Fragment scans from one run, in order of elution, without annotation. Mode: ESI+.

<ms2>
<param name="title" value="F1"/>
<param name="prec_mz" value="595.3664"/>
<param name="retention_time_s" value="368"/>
<productMz>186.0824 199.1002 200.1023 215.0892 243.1188 303.1453 347.1707 509.2755 509.3248 575.4063</productMz>
<I>93 84 52 61 100 65 54 57 56 80</I>
</ms2>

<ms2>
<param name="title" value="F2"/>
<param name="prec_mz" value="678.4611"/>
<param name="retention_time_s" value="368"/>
<productMz>133.0864 165.0920 247.2039 248.2172 291.2307 292.2305 535.3160 597.3256 661.4509 662.4510</productMz>
<I>41 32 85 29 68 29 25 36 100 85</I>
</ms2>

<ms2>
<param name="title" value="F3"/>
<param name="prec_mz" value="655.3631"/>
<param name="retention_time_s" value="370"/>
<productMz>143.0920 177.1180 178.0212 273.2251 335.1312 350.7072 403.1295 531.1227 651.3901 653.2560</productMz>
<I>86 86 68 72 69 79 65 67 78 100</I>
</ms2>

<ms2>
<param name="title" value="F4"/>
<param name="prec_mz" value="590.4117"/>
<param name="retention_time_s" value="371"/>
<productMz>133.0866 177.1095 247.2073 248.2071 279.1629 291.2320 335.2690 509.2763 573.3969 574.4006</productMz>
<I>14 15 27 13 13 22 19 13 100 19</I>
</ms2>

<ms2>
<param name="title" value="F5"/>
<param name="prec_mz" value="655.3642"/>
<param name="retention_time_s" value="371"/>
<productMz>137.0477 201.0173 273.0865 279.1595 293.1763 297.2785 377.2339 407.0209 429.1739 653.2108</productMz>
<I>96 91 100 100 93 82 82 91 95 78</I>
</ms2>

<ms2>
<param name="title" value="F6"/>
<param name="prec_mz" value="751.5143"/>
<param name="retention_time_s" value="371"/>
<productMz>177.1115 226.9572 247.2235 469.2749 504.8027 523.3173 617.7255 683.4367 684.4491 749.5043</productMz>
<I>25 28 25 50 25 34 25 100 84 42</I>
</ms2>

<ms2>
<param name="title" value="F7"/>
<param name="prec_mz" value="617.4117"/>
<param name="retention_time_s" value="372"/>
<productMz>133.0878 165.0918 177.1117 211.1273 221.1385 247.2049 265.1634 291.2301 335.2644 491.2863</productMz>
<I>93 34 100 41 51 52 36 82 54 44</I>
</ms2>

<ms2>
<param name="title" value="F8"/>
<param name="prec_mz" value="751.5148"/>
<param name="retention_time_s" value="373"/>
<productMz>221.1381 273.2177 289.1464 358.1750 469.2800 523.3254 661.7806 683.4267 684.4259 749.5066</productMz>
<I>33 37 37 37 54 81 38 100 75 62</I>
</ms2>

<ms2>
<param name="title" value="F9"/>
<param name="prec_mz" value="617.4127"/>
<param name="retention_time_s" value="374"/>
<productMz>131.0721 133.0859 147.0776 177.1127 247.2051 291.2311 317.2509 335.2579 336.2581 491.2798</productMz>
<I>39 100 39 79 36 79 37 44 36 59</I>
</ms2>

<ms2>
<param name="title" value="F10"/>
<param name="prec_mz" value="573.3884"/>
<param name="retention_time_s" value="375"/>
<productMz>133.0859 177.1128 247.2056 253.1470 265.1648 291.2305 292.2299 335.2527 447.2595 448.2580</productMz>
<I>47 98 34 32 26 100 28 33 77 26</I>
</ms2>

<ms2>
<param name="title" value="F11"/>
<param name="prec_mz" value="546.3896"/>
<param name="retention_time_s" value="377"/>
<productMz>177.1128 247.2045 291.2305 403.2320 404.2355 529.3732 530.3770 531.3760</productMz>
<I>5 7 6 10 5 100 24 6</I>
</ms2>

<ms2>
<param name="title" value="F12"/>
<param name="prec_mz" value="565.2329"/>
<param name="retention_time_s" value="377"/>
<productMz>177.1133 285.2428 339.2910 407.3080 521.2206 523.2210 530.3125 537.2435 549.4842 550.2196</productMz>
<I>31 100 39 30 73 34 30 38 46 82</I>
</ms2>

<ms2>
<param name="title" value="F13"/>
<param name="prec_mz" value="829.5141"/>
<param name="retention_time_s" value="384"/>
<productMz>187.1044 203.0683 268.9600 309.2032 441.2430 536.9045 606.9864 628.7952 711.8732 829.5237</productMz>
<I>11 10 10 12 11 9 11 10 12 100</I>
</ms2>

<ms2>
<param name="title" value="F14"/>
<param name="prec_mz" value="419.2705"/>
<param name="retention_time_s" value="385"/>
<productMz>99.0500 150.0336 155.0659 310.1481 350.3115 365.2469 373.3637 416.7429 417.2537 419.2757</productMz>
<I>2 2 2 2 2 2 2 2 2 100</I>
</ms2>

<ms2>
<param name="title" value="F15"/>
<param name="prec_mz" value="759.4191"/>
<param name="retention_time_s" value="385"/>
<productMz>261.1634 268.0955 287.1002 632.3290 632.4264 633.3367 634.3257 645.3543 677.2429 759.4265</productMz>
<I>5 9 4 37 5 15 6 7 4 100</I>
</ms2>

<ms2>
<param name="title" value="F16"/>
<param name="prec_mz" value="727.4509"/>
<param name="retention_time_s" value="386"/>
<productMz>134.1087 255.0871 285.2458 339.2872 375.2421 530.3776 549.4771 725.3818 725.5145 727.4593</productMz>
<I>10 9 22 21 10 9 11 14 26 100</I>
</ms2>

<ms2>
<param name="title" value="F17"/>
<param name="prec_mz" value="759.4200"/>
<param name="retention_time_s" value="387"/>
<productMz>268.0934 387.2144 632.3281 632.4672 633.3312 634.3341 645.3638 647.3580 757.4418 759.4287</productMz>
<I>2 2 26 2 8 4 2 2 2 100</I>
</ms2>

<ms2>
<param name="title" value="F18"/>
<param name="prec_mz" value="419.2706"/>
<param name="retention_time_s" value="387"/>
<productMz>121.0588 149.0243 196.0674 218.9167 234.0377 286.8375 354.8957 387.7352 398.1903 419.2747</productMz>
<I>6 7 6 7 6 6 6 6 6 100</I>
</ms2>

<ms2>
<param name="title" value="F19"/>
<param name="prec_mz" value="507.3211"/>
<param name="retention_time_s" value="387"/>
<productMz>135.0806 234.0651 287.1341 321.2229 322.2256 424.2499 437.2482 489.8897 491.2337 507.3267</productMz>
<I>11 11 12 12 13 12 11 12 12 100</I>
</ms2>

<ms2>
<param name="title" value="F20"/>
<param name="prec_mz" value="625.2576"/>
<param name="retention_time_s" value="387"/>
<productMz>188.0989 449.2338 476.2122 477.2235 548.2382 549.2449 566.2487 567.2565 599.8607 625.2648</productMz>
<I>10 13 22 16 28 12 26 13 11 100</I>
</ms2>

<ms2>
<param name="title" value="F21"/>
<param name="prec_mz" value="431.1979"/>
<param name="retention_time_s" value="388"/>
<productMz>205.1213 226.9491 243.1306 246.9206 267.1781 312.2999 346.2387 429.2394 429.3180 431.2030</productMz>
<I>6 7 4 4 4 5 4 6 9 100</I>
</ms2>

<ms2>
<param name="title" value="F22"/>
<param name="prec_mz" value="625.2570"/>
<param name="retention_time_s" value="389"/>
<productMz>440.1110 479.2039 548.2256 549.2389 552.2298 566.2536 567.2476 567.2827 623.4250 625.2626</productMz>
<I>6 8 6 7 8 28 10 6 6 100</I>
</ms2>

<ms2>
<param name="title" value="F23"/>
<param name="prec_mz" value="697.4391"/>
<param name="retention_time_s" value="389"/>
<productMz>98.9748 134.9996 309.2816 311.2914 359.2127 660.9965 689.3244 693.4927 694.4731 695.6436</productMz>
<I>52 48 56 93 93 68 60 100 68 48</I>
</ms2>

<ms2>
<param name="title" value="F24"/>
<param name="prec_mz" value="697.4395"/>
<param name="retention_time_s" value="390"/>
<productMz>211.1017 226.9490 311.2956 343.1731 406.9526 441.2975 467.8486 547.4624 647.2332 697.4484</productMz>
<I>7 10 6 7 6 6 7 6 6 100</I>
</ms2>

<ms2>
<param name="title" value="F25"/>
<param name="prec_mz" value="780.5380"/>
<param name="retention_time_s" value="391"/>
<productMz>159.0806 265.1530 313.2713 314.2757 424.2544 428.8441 523.3927 550.3710 719.9545 780.5383</productMz>
<I>60 54 48 50 49 46 50 45 48 100</I>
</ms2>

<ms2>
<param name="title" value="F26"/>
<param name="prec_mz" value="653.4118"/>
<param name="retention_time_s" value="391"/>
<productMz>106.0013 133.0994 283.2672 306.1498 429.2439 491.2429 503.2612 507.2548 587.5385 653.4205</productMz>
<I>5 5 6 6 6 7 5 6 6 100</I>
</ms2>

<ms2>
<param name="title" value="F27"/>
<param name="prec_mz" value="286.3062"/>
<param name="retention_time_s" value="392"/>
<productMz>124.1165 146.9767 169.1911 211.0875 243.1714 256.2585 265.2245 284.2192 284.2986 284.3325</productMz>
<I>70 57 55 42 40 49 47 38 100 36</I>
</ms2>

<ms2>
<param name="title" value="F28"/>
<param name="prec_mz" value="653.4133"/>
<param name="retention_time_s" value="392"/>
<productMz>243.1186 259.0816 283.2608 315.2115 345.9840 371.1691 573.2369 593.2629 650.4599 651.4502</productMz>
<I>53 54 53 70 62 82 60 55 53 100</I>
</ms2>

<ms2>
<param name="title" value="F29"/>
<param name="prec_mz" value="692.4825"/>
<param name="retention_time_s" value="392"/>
<productMz>226.9485 251.0997 271.0069 305.2568 306.2546 311.2950 486.8877 533.4397 675.5063 690.2611</productMz>
<I>100 58 64 66 60 58 60 59 67 58</I>
</ms2>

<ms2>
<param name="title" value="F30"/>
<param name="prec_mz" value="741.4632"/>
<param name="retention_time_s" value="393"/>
<productMz>200.9705 226.9526 320.2545 389.2027 722.2795 737.4417 737.5261 738.4482 738.5267 741.4741</productMz>
<I>5 6 6 6 5 8 8 11 8 100</I>
</ms2>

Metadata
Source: Cyanobacteria
Instrument: maXis
Preparation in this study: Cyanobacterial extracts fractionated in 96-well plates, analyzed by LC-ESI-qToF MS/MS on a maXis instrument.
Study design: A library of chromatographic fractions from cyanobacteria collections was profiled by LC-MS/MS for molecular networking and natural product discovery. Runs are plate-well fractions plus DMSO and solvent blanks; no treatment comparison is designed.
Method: LC-ESI-qToF MS/MS, maXis
Data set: Cyanobacteria
Accession: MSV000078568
